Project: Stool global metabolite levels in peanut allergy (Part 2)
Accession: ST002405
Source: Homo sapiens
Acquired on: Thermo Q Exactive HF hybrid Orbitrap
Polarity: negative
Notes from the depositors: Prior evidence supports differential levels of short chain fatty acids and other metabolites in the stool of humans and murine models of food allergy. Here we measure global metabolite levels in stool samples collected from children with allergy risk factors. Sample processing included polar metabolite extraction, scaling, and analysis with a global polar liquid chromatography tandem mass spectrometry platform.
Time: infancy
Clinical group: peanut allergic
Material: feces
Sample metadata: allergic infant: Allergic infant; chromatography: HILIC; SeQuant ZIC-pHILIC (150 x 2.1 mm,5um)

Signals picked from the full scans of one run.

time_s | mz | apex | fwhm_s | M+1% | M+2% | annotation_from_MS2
715 | 191.0555 | 8.1e5 | 16 | 6 | - |
717 | 116.0706 | 1.7e7 | 15 | 3 | - |
717 | 267.0721 | 9.3e5 | 16 | 8 | - | C9H15O9-
718 | 265.0566 | 3.3e6 | 14 | 6 | 1 |
718 | 147.0609 | 8.7e5 | 8 | - | - |
718 | 207.0505 | 7.4e5 | 15 | 6 | - |
718 | 146.9960 | 6.0e5 | 11 | - | - |
720 | 132.0293 | 4.8e6 | 14 | 2 | - |
720 | 137.0399 | 9.6e5 | 11 | - | - |
721 | 218.0125 | 9.0e5 | 12 | 6 | 4 |
724 | 148.0607 | 3.9e5 | 14 | - | - |
726 | 228.1715 | 2.3e6 | 17 | 8 | - |
726 | 202.0353 | 1.6e6 | 11 | 4 | - |
726 | 74.0236 | 1.3e6 | 14 | - | - |
726 | 189.0512 | 4.5e5 | 11 | 7 | - |
728 | 259.0129 | 1.4e6 | 14 | 4 | 3 |
728 | 104.0343 | 1.4e6 | 12 | 2 | - |
728 | 214.0482 | 1.1e6 | 12 | 4 | 4 |
730 | 173.0085 | 6.8e6 | 14 | 4 | 1 |
730 | 190.0716 | 9.5e5 | 14 | 4 | - | C7H12NO5-
730 | 73.0284 | 8.4e5 | 20 | - | - |
732 | 217.0826 | 6.3e5 | 15 | 7 | - |
734 | 147.0603 | 1.2e6 | 7 | - | - |
734 | 261.0615 | 3.4e5 | 16 | 13 | - |
734 | 103.0393 | 3.2e5 | 7 | - | - |
735 | 253.0565 | 7.5e6 | 11 | 5 | 1 |
735 | 487.1669 | 1.6e6 | 26 | 18 | 5 |
735 | 260.0233 | 6.8e5 | 18 | 12 | - |
735 | 250.0930 | 4.2e5 | 10 | - | - |
738 | 174.0878 | 1.2e6 | 15 | - | - |
738 | 146.6068 | 6.4e5 | 17 | - | - |
740 | 147.0611 | 5.5e6 | 16 | 6 | - |
741 | 116.9951 | 5.6e5 | 7 | - | - |
741 | 117.0407 | 5.3e5 | 14 | - | - |
741 | 147.9995 | 3.2e5 | 19 | - | - |
741 | 128.9915 | 3.2e5 | 7 | - | - |
743 | 117.0183 | 4.7e7 | 15 | 3 | - |
743 | 129.0183 | 3.0e7 | 17 | 3 | - |
743 | 101.0234 | 1.2e6 | 19 | - | - |
743 | 85.0284 | 3.9e5 | 16 | - | - |
